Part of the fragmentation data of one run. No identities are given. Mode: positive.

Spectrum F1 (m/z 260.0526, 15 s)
[
  115.0224 11
  124.0245 10
  131.0013 100
  133.0350 10
  149.0139 39
  151.0446 9
  156.9740 21
  164.9303 16
  167.0228 29
  168.0501 11
  174.9846 12
  202.1069 9
  213.0000 35
  214.0005 9
]

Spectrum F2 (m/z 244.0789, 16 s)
[
  85.0131 10
  103.0242 20
  115.0245 36
  121.0353 12
  133.0346 100
  134.0351 15
  151.0003 75
  151.0449 40
  152.0024 9
  152.9966 28
  159.0517 10
  169.0114 27
  171.0089 15
  207.0710 24
]

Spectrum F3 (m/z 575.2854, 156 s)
[
  86.0971 12
  102.0360 4
  187.0903 21
  201.1230 9
  215.0859 21
  215.1208 15
  243.1196 6
  316.1523 3
  330.1141 20
  331.1164 6
  358.1454 8
  415.2026 4
  443.1920 4
  575.2864 100
]

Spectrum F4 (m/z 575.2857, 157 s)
[
  86.0963 16
  102.0362 10
  131.0281 4
  187.0900 22
  201.1255 12
  215.0853 14
  215.1214 23
  243.1161 7
  316.1460 5
  330.1134 17
  358.1418 13
  359.1402 4
  471.2272 4
  575.2870 100
]

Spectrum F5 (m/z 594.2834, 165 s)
[
  169.1339 35
  197.1298 6
  201.1237 8
  233.1317 73
  234.1345 7
  261.1261 37
  312.1548 32
  313.1585 9
  359.1267 6
  376.1535 100
  377.1561 18
  378.1501 5
  489.2349 17
  594.2778 7
]

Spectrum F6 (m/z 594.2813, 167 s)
[
  169.1327 50
  170.1362 7
  201.1225 13
  233.1314 70
  234.1342 13
  239.1036 11
  261.1274 36
  312.1544 35
  359.1263 6
  376.1536 100
  377.1563 18
  378.1477 6
  489.2346 12
  594.2788 9
]

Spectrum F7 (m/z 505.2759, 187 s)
[
  109.0633 2
  241.1367 1
  265.1060 4
  265.1876 3
  271.1114 2
  295.0668 2
  295.1136 2
  295.2020 3
  307.2016 5
  325.2142 6
  343.2229 100
  344.2245 20
  345.2256 4
  505.2785 14
]

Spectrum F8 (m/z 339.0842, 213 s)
[
  97.0673 4
  107.0496 3
  124.0753 13
  136.0754 50
  137.0808 4
  138.0907 5
  140.1113 3
  148.0763 16
  152.0711 3
  164.0699 100
  165.0733 12
  166.0863 13
  182.0824 10
  194.0803 7
]

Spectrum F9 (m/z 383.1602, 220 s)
[
  146.0605 11
  158.0598 10
  159.0678 100
  160.0720 15
  174.0551 27
  175.0604 8
  187.0872 53
  188.0898 10
  202.1109 31
  203.1129 5
  280.0970 8
  340.1165 66
  341.1226 13
  383.1602 24
]

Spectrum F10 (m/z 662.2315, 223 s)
[
  221.0958 1
  225.0914 1
  249.0909 3
  253.0863 3
  267.1019 21
  268.1051 4
  277.0863 2
  285.1122 3
  295.0966 100
  296.0998 19
  297.1030 3
  313.1072 11
  314.1103 2
]

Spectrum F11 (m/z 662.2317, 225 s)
[
  225.0910 2
  249.0910 3
  253.0863 4
  267.1015 20
  268.1046 4
  277.0856 2
  285.1124 2
  295.0964 100
  296.1001 20
  297.1024 3
  313.1068 10
  314.1112 3
]

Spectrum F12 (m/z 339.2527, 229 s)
[
  126.0908 2
  135.1174 1
  136.0751 33
  137.0783 3
  145.0996 1
  164.0705 100
  165.0739 10
  182.0813 15
  183.0787 1
]

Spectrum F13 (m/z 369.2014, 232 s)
[
  126.0914 2
  152.0701 56
  153.0745 5
  166.0857 8
  194.0813 100
  195.0843 10
  212.0913 16
  213.0955 2
  367.2109 1
]

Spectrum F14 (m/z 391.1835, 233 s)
[
  109.1019 3
  172.0412 3
  178.0843 5
  204.0673 3
  206.0417 100
  207.0448 10
  221.0655 18
  222.0711 5
  225.0444 3
  234.0723 38
  235.0760 6
  259.0833 3
  355.1122 3
  391.1844 62
]

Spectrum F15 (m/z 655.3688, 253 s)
[
  147.0439 7
  177.0538 9
  202.0852 4
  221.0798 4
  466.2323 14
  467.2319 9
  492.2484 7
  498.2601 100
  499.2624 28
  500.2610 5
  591.3199 11
  592.3210 5
  617.3279 11
  618.3306 5
]

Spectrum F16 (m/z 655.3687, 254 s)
[
  137.0588 3
  177.0547 4
  315.1389 3
  373.1725 6
  466.2342 14
  467.2448 9
  498.2594 100
  499.2627 33
  500.2641 7
  591.3100 12
  592.3081 5
  617.3329 8
  653.3674 8
  655.3781 4
]

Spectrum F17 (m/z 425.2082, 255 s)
[
  97.0631 7
  117.0360 6
  119.0481 7
  145.0279 28
  147.0434 32
  149.0958 6
  163.0734 6
  177.0542 100
  178.0566 17
  249.1613 10
  279.1672 15
  407.2891 9
  423.1947 12
  423.2935 7
]

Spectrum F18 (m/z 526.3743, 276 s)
[
  98.0670 2
  130.0855 5
  237.1095 2
  315.0489 5
  316.0543 4
  327.1256 2
  331.0818 61
  332.0846 11
  406.1769 4
  508.3589 3
  510.3742 3
  523.3487 4
  524.2428 3
  526.3735 100
]

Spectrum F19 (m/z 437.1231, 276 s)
[
  107.0461 7
  153.0201 6
  279.0644 24
  281.0796 7
  298.0496 5
  299.0584 7
  307.0941 7
  323.0566 10
  333.1102 20
  334.1152 8
  351.1241 7
  419.1097 12
  435.2817 6
  437.1220 100
]

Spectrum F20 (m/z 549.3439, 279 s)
[
  99.0449 4
  209.0805 4
  227.1531 4
  259.1426 3
  295.1491 3
  299.1324 5
  299.1766 35
  300.1843 100
  301.1862 12
  424.2551 9
  425.2678 21
  426.2680 5
  547.3553 11
  549.3427 34
]

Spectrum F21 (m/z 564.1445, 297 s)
[
  123.0428 4
  145.0977 3
  147.0441 6
  310.1983 5
  446.1148 4
  503.1371 7
  505.1299 51
  506.1367 26
  507.1373 6
  521.1243 4
  561.3350 4
  561.4077 3
  562.1525 11
  564.1475 100
]

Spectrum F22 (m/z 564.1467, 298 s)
[
  137.0595 2
  151.0758 3
  177.0966 2
  446.1230 5
  491.1046 2
  503.1312 4
  505.1319 50
  506.1368 15
  507.1418 3
  520.1249 5
  561.3315 3
  562.1490 9
  562.3649 3
  564.1458 100
]

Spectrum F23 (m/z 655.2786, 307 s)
[
  89.0599 5
  131.0500 5
  163.0709 6
  167.0737 8
  177.0522 6
  221.0873 5
  267.1207 7
  293.1349 6
  341.1598 6
  365.1109 5
  415.0687 7
  652.4608 6
  655.2776 100
]

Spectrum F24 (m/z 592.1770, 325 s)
[
  193.0798 2
  257.0782 2
  277.1774 2
  349.1631 2
  375.2660 2
  531.1522 9
  532.1821 4
  533.1667 31
  534.1673 9
  548.1616 4
  577.1533 5
  590.1650 17
  590.3763 2
  592.1760 100
]

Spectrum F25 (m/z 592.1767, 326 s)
[
  145.1032 2
  269.1329 2
  287.1154 2
  345.1960 2
  475.1474 2
  531.1566 5
  533.1653 35
  534.1664 21
  535.1760 4
  548.1568 3
  549.1506 2
  577.1556 5
  590.1647 10
  592.1786 100
]

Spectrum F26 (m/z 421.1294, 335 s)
[
  135.1183 2
  147.1147 4
  157.1029 2
  263.1110 2
  303.0648 10
  304.0691 3
  317.1165 8
  346.0855 7
  347.0838 3
  361.1067 100
  362.1105 24
  363.1132 5
  402.1891 2
  421.1299 25
]

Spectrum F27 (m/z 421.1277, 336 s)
[
  163.1107 3
  166.0916 3
  222.1491 3
  245.1656 2
  290.1047 3
  303.0674 7
  317.1194 11
  346.0859 9
  361.1075 100
  362.1124 25
  363.1147 5
  419.1982 2
  419.2396 3
  421.1271 22
]

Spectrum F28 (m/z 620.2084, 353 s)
[
  331.9548 7
  393.9708 9
  413.9724 6
  415.9682 8
  455.9901 9
  475.9968 10
  477.9885 17
  540.0058 51
  541.0062 5
  558.0182 17
  561.1946 18
  562.1990 6
  618.2019 10
  620.2065 100
]

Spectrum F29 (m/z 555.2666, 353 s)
[
  123.0427 5
  137.0562 12
  165.0539 6
  181.0491 36
  181.0845 5
  211.0923 6
  285.1130 8
  298.0969 5
  437.1977 5
  482.2320 5
  493.2738 6
  553.3083 6
  553.3873 10
  555.2603 100
]

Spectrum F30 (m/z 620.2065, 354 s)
[
  331.9535 4
  393.9709 11
  413.9767 4
  415.9717 4
  455.9863 7
  475.9912 8
  477.9901 17
  540.0065 34
  541.0060 6
  558.0193 12
  561.1945 20
  562.1962 8
  618.2054 8
  620.2083 100
]

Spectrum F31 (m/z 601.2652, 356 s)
[
  299.2525 4
  529.2782 7
  530.2730 3
  541.2432 5
  542.2495 4
  555.2626 5
  557.2779 8
  558.2831 4
  573.2665 11
  574.2769 5
  583.2587 5
  584.2633 3
  599.2853 18
  601.2643 100
]

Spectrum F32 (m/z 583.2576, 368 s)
[
  255.1498 15
  297.1212 23
  388.2009 8
  465.2335 7
  495.2740 24
  496.2798 10
  521.2574 33
  522.2581 16
  539.2643 100
  540.2681 37
  541.2767 9
  563.2609 10
  565.2429 28
  583.2516 14
]

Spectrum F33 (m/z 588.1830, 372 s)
[
  149.1296 6
  177.1260 11
  209.0761 7
  329.1577 7
  439.1820 7
  485.2108 6
  489.1750 6
  529.1691 25
  530.1768 11
  585.2717 29
  585.3756 7
  586.1872 15
  586.2772 10
  588.1838 100
]

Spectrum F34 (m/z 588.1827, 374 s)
[
  123.0439 4
  150.0522 4
  255.0795 5
  287.1369 4
  295.1529 4
  527.1685 7
  529.1691 22
  530.1681 12
  533.1656 5
  567.2544 7
  573.1577 6
  585.2642 7
  586.1829 4
  588.1828 100
]

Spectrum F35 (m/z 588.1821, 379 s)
[
  123.0403 6
  137.0579 6
  271.1490 5
  287.1040 14
  303.1711 29
  304.1721 5
  341.1502 6
  529.1727 26
  553.2473 8
  571.2477 14
  585.2724 23
  586.1911 7
  586.2764 13
  588.1818 100
]

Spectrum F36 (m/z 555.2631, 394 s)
[
  123.0419 4
  137.0575 9
  147.1174 4
  179.0691 4
  237.1155 5
  267.1257 6
  393.1964 4
  483.2783 5
  484.2097 4
  484.2746 4
  517.2785 4
  527.2585 5
  553.3179 4
  555.2608 100
]

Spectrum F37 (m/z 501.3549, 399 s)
[
  123.0404 12
  123.0797 7
  147.1181 6
  163.0715 9
  173.1282 6
  182.0845 6
  239.1241 8
  253.1349 6
  441.3375 17
  498.3668 10
  499.2684 11
  499.3452 51
  499.3720 49
  501.3558 100
]

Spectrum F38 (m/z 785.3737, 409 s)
[
  181.0816 5
  295.1469 6
  311.1543 7
  323.1557 7
  329.1739 6
  371.1632 5
  749.4480 5
  785.3747 100
]

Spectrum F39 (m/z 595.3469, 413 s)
[
  89.0612 13
  121.0667 8
  133.0882 8
  237.1096 9
  388.1596 8
  388.2010 36
  539.2750 19
  549.2545 10
  551.3448 8
  565.9918 15
  566.3272 12
  567.2603 25
  593.3661 10
  595.3523 100
]

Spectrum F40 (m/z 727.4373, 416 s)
[
  89.0596 2
  121.0639 3
  133.0853 3
  144.0766 2
  177.1116 3
  181.0855 2
  247.2080 3
  363.2157 3
  407.2062 2
  458.3244 2
  531.2663 2
  683.4025 3
  683.9047 5
  727.4344 100
]

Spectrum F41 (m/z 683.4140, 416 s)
[
  89.0592 4
  121.0645 2
  139.0748 2
  177.1113 3
  209.0783 2
  291.2339 3
  363.2119 4
  364.2191 2
  612.2676 2
  639.3794 2
  640.3691 3
  654.0510 2
  681.3535 2
  683.4085 100
]

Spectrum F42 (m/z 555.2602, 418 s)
[
  464.2194 6
  465.2308 10
  466.2425 3
  523.2654 8
  524.2681 5
  525.2837 2
  537.2491 6
  551.8351 3
  552.2703 15
  552.3591 17
  553.2010 2
  553.2789 96
  553.3656 6
  555.2606 100
]

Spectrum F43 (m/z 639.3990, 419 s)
[
  102.0687 2
  123.0789 3
  181.0836 2
  209.0766 2
  239.0911 2
  247.2020 2
  253.1004 3
  295.1377 2
  363.2217 3
  595.3489 2
  620.2482 3
  636.3747 2
  637.3983 2
  639.4034 100
]

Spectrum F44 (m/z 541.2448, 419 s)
[
  193.0834 3
  237.1417 3
  309.1272 4
  311.1384 4
  451.2199 3
  457.2350 4
  467.2046 9
  485.2179 9
  513.2521 4
  523.2343 14
  524.2328 7
  538.2687 3
  539.2657 100
  541.2435 47
]

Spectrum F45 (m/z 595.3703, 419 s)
[
  123.0438 56
  133.0863 47
  180.1366 37
  251.1301 41
  279.1218 48
  323.1517 42
  363.2128 36
  477.2885 38
  477.3240 40
  535.2612 48
  552.2955 41
  567.2667 44
  592.8359 50
  593.3568 100
]

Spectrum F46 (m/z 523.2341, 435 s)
[
  177.0486 2
  251.0901 3
  265.1323 3
  381.1920 3
  422.2079 3
  449.2391 3
  450.2025 29
  451.2220 6
  467.2400 3
  495.2422 7
  505.2287 6
  506.2334 3
  521.3434 28
  523.2325 100
]

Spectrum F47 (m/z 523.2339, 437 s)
[
  123.0813 3
  131.0489 2
  277.1307 3
  333.1673 2
  373.2354 2
  395.2185 2
  449.2297 2
  450.2004 9
  451.2127 6
  463.2022 3
  495.2415 3
  521.3426 100
  523.2316 27
]

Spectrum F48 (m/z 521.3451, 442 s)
[
  107.0840 5
  123.0408 4
  123.0838 4
  165.0500 5
  181.0833 4
  209.0769 5
  215.0927 3
  335.1893 5
  519.3184 5
  519.3530 6
  521.3448 100
]

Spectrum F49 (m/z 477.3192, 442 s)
[
  121.1010 5
  123.0810 6
  145.1000 4
  171.0557 4
  173.1309 5
  191.1763 6
  193.0822 5
  439.3194 4
  475.3203 8
  477.3218 100
]

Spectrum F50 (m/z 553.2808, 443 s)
[
  123.0405 3
  123.0799 2
  139.0752 2
  195.0682 4
  478.2381 9
  479.2363 5
  480.2503 3
  481.2983 2
  482.3050 3
  525.2925 8
  535.2665 4
  551.2650 50
  551.3597 8
  553.2809 100
]

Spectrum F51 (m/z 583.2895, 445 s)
[
  135.1185 5
  237.1086 6
  323.1499 5
  522.2308 7
  523.2305 16
  524.2371 5
  525.2744 5
  527.2975 5
  537.2430 5
  551.2687 5
  553.2609 5
  581.2391 20
  581.2768 14
  583.2939 100
]

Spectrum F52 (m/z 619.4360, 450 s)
[
  289.9445 5
  331.9557 7
  333.9528 6
  351.9585 7
  393.9682 20
  413.9768 8
  415.9737 14
  455.9864 21
  457.9883 6
  475.9909 16
  477.9880 31
  540.0072 100
  558.0226 25
  619.4395 89
]

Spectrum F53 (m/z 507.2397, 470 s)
[
  123.1123 3
  136.0517 4
  153.0928 3
  209.0764 4
  293.1717 3
  435.2466 3
  448.2232 10
  451.2229 3
  463.2416 3
  479.2460 8
  505.3016 4
  505.3496 3
  505.3810 3
  507.2405 100
]

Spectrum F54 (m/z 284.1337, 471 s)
[
  190.0997 50
  196.0996 58
  197.1058 33
  202.0989 43
  203.1070 57
  204.1140 47
  210.1138 37
  216.0968 46
  217.1046 47
  218.1310 100
  230.0946 75
  231.1189 44
  240.1262 56
  252.1257 49
]

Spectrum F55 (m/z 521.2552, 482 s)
[
  434.2473 1
  448.2227 1
  449.2699 4
  450.2729 1
  461.2392 1
  462.2411 6
  463.2443 2
  478.2390 1
  492.2179 1
  493.2602 4
  494.2617 1
  506.2290 1
  519.2609 10
  521.2542 100
]

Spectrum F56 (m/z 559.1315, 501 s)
[
  123.0407 20
  137.0576 11
  181.0805 9
  195.0940 7
  197.0800 7
  225.0551 7
  237.1065 11
  295.1499 9
  301.2164 12
  302.2151 8
  357.0692 7
  557.2608 7
  557.3847 9
  559.1299 100
]

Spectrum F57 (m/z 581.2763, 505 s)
[
  181.0840 3
  209.0780 3
  311.1469 2
  477.2505 3
  479.2467 3
  494.2653 3
  521.2521 3
  549.2506 3
  550.2577 16
  551.2632 7
  552.2659 2
  553.2834 10
  554.2892 4
  581.2761 100
]

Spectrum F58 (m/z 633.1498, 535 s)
[
  123.0409 4
  137.0550 4
  181.0826 5
  183.0610 3
  197.0789 8
  211.0946 4
  221.1128 4
  225.0608 4
  237.1070 6
  285.0110 3
  329.1530 5
  351.1756 3
  357.0696 5
  633.1520 100
]

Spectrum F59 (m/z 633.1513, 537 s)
[
  123.0410 16
  137.0582 8
  181.0819 9
  193.0831 7
  211.0912 7
  237.1109 8
  265.1423 7
  295.1527 7
  298.1662 7
  329.1557 9
  329.2454 7
  631.3579 7
  631.4532 10
  633.1504 100
]

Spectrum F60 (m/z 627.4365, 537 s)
[
  123.0436 14
  177.0882 7
  181.0852 9
  197.0769 8
  211.0927 14
  237.1088 10
  299.0623 7
  307.1492 8
  309.1679 7
  311.1449 9
  323.1471 7
  355.0677 11
  624.0371 18
  627.4385 100
]

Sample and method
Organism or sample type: Ceratotherium simum simum
Mass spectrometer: maXis
Preparation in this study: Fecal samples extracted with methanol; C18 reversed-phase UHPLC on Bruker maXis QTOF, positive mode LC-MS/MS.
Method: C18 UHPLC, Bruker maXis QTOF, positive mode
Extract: methanol
Material: feces
Data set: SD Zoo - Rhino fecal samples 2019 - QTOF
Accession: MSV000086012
